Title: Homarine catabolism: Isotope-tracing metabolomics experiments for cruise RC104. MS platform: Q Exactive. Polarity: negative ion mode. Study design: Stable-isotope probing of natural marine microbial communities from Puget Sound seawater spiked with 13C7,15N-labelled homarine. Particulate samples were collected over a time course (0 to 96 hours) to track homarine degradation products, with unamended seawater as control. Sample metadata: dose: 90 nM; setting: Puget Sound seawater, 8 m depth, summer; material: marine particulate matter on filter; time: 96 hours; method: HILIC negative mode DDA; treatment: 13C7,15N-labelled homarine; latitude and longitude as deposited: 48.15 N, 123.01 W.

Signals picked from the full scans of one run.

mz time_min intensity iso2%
113.0594 2.39 4.0e4 -
79.9560 2.39 3.9e4 -
97.0645 2.39 3.8e4 -
241.1075 2.39 3.8e4 -
347.1261 2.39 3.6e4 -
363.1212 2.39 3.6e4 -
403.1425 2.39 3.5e4 -
207.0657 2.39 3.3e4 -
327.1447 2.39 3.3e4 -
98.0234 2.39 3.3e4 -
229.1074 2.39 3.2e4 -
123.0439 2.39 3.2e4 -
153.0311 2.39 3.2e4 -
587.3065 2.39 3.1e4 -
188.0918 2.39 3.1e4 -
189.1123 2.39 3.0e4 -
162.9018 2.39 3.0e4 -
399.2016 2.39 2.8e4 -
444.2457 2.39 2.8e4 -
81.0332 2.39 2.8e4 -
147.0552 2.39 2.8e4 -
259.0819 2.39 2.7e4 -
297.1338 2.39 2.7e4 -
223.0804 2.39 2.6e4 -
95.0488 2.39 2.6e4 -
227.0555 2.39 2.6e4 -
205.1074 2.39 2.6e4 -
203.0916 2.39 2.5e4 -
413.1811 2.39 2.5e4 -
561.2905 2.39 2.4e4 -
257.1026 2.39 2.2e4 -
414.2352 2.39 2.1e4 -
399.0975 2.39 2.0e4 -
231.0868 2.39 2.0e4 -
283.1184 2.39 1.9e4 -
411.1655 2.39 1.9e4 -
421.2088 2.39 1.9e4 -
181.0496 2.39 1.7e4 -
92.9999 2.39 1.6e4 -
269.1027 2.39 1.6e4 -
165.0389 2.39 1.4e4 -
209.0447 2.41 9.9e4 -
180.0706 2.41 9.8e4 -
247.1182 2.41 5.9e4 -
61.0014 2.41 2.9e4 -
279.1344 2.41 2.6e4 -
85.9982 2.41 2.0e4 -
277.1288 2.41 1.7e4 -
221.1024 2.41 1.6e4 -
393.1761 2.43 6.8e4 -
361.1498 2.43 6.0e4 -
109.0093 2.43 3.1e4 -
147.0656 2.43 2.4e4 -
135.0552 2.43 2.1e4 -
61.1150 2.46 8.5e4 -
74.9924 2.46 4.3e4 -
105.9346 2.46 4.0e4 -
186.1126 2.46 2.7e4 -
90.9700 2.48 7.5e4 -
212.8741 2.48 4.1e4 -
211.2787 2.48 4.1e4 -
143.9144 2.48 1.8e4 -
170.0812 2.48 1.4e4 -
105.0444 2.50 7.8e4 -
98.9544 2.50 7.2e4 -
131.0350 2.50 6.0e4 -
141.0001 2.50 5.9e4 -
186.0775 2.50 2.8e4 -
171.0668 2.50 2.6e4 -
147.0662 2.50 2.3e4 -
156.9953 2.50 1.6e4 -
177.0771 2.50 1.5e4 -
156.0555 2.50 1.4e4 -
394.1791 2.50 1.3e4 -
189.0171 2.55 1.5e4 -
110.0346 2.57 6.2e4 -
118.9407 2.57 3.8e4 -
100.9447 2.57 3.7e4 -
125.8990 2.57 2.3e4 -
142.9563 2.57 1.7e4 -
157.0105 2.57 1.5e4 -
173.0819 2.57 1.4e4 -
141.0002 2.59 8.3e4 -
138.9403 2.59 1.4e4 -
61.0361 2.61 3.8e4 -
140.9644 2.61 2.3e4 -
457.1377 2.61 1.7e4 -
180.9571 2.61 1.6e4 -
111.0074 2.61 1.5e4 -
212.2371 2.63 1.6e4 -
96.9343 2.63 1.4e4 -
61.0141 2.66 2.3e4 -
158.9334 2.66 1.9e4 -
96.9104 2.66 1.5e4 -
162.9590 2.68 1.0e5 -
120.0554 2.68 8.1e4 -
145.0508 2.68 7.9e4 -
131.0350 2.68 5.2e4 -
130.0398 2.68 4.7e4 -
163.0615 2.68 3.1e4 -
113.0343 2.68 1.8e4 -
134.0460 2.68 1.7e4 -
149.0457 2.68 1.6e4 -
175.0613 2.68 1.6e4 -
133.0395 2.68 1.5e4 -
228.9313 2.70 6.0e4 -
80.9638 2.70 6.0e4 -
123.9008 2.70 5.1e4 -
144.0556 2.70 1.7e4 -
202.0749 2.73 3.1e4 -
159.0663 2.73 2.5e4 -
94.0285 2.75 3.2e4 -
133.0857 2.75 1.9e4 -
107.9328 2.75 1.6e4 -
310.8771 2.75 1.4e4 -
143.0338 2.79 3.5e4 -
212.1316 2.79 3.3e4 -
195.0669 2.79 2.6e4 -
202.0749 2.81 2.5e4 -
211.2787 2.83 4.3e4 -
212.1228 2.83 1.8e4 -
96.9342 2.83 1.4e4 -
131.0348 2.85 1.8e4 -
188.9384 2.88 8.1e4 -
212.0180 2.88 3.1e4 -
127.0024 2.88 2.3e4 -
124.9901 2.90 1.0e5 -
61.0167 2.90 5.9e4 -
202.0749 2.90 4.1e4 -
117.0544 2.90 3.8e4 -
241.0824 2.90 2.7e4 -
177.0771 2.90 1.6e4 -
154.9974 2.90 1.4e4 -
185.0445 2.92 3.0e4 -
126.0377 2.96 2.1e4 -
164.0818 2.96 1.4e4 -
294.9031 2.98 2.8e4 -
98.9654 2.98 2.0e4 -
325.0439 2.98 1.7e4 -
327.0409 2.98 1.3e4 -
61.0167 3.01 1.0e5 -
61.0003 3.01 1.0e5 -
145.0508 3.01 7.9e4 -
130.0397 3.01 4.4e4 -
131.0350 3.01 4.3e4 -
157.0508 3.01 4.0e4 -
118.0397 3.01 3.3e4 -
147.0664 3.01 2.9e4 -
159.0662 3.01 2.8e4 -
173.0820 3.01 2.5e4 -
172.0618 3.01 1.8e4 -
90.0084 3.01 1.5e4 -
135.0551 3.01 1.4e4 -
61.1150 3.03 8.0e4 -
250.0362 3.03 1.7e4 -
304.0782 3.06 2.1e4 -
121.0394 3.06 2.0e4 -
93.0164 3.06 2.0e4 -
92.0240 3.08 7.7e4 -
134.0347 3.08 5.5e4 -
123.0550 3.08 5.2e4 -
65.0132 3.08 4.5e4 -
136.0504 3.08 4.2e4 -
148.0504 3.08 4.1e4 -
99.0186 3.08 3.9e4 -
138.0660 3.08 3.0e4 -
212.1323 3.08 3.0e4 -
171.0662 3.08 2.8e4 -
65.9972 3.08 2.7e4 -
146.0712 3.08 2.2e4 -
149.0457 3.08 1.4e4 -
82.0284 3.10 6.2e4 -
95.0237 3.10 4.8e4 -
68.0128 3.10 4.0e4 -
133.0507 3.10 3.9e4 -
107.0237 3.10 3.7e4 -
97.0393 3.10 3.5e4 -
124.0503 3.10 3.4e4 -
76.9866 3.10 3.2e4 -
150.0661 3.10 3.1e4 -
93.0081 3.10 2.8e4 -
66.0084 3.10 2.7e4 -
159.0664 3.10 2.6e4 -
111.0186 3.10 2.6e4 -
186.0775 3.10 2.3e4 -
100.0390 3.10 2.1e4 -
162.0661 3.10 1.8e4 -
135.0663 3.10 1.6e4 -
175.0615 3.10 1.4e4 -
146.0348 3.10 1.4e4 -
119.0601 3.12 1.7e4 -
61.0360 3.14 3.4e4 -
108.0554 3.14 2.2e4 -
212.2361 3.16 2.5e4 -
202.1269 3.16 1.5e4 -
202.0750 3.18 4.7e4 -
126.9037 3.18 3.3e4 -
61.0163 3.18 3.1e4 -
127.0500 3.18 1.7e4 -
110.0428 3.18 1.7e4 -
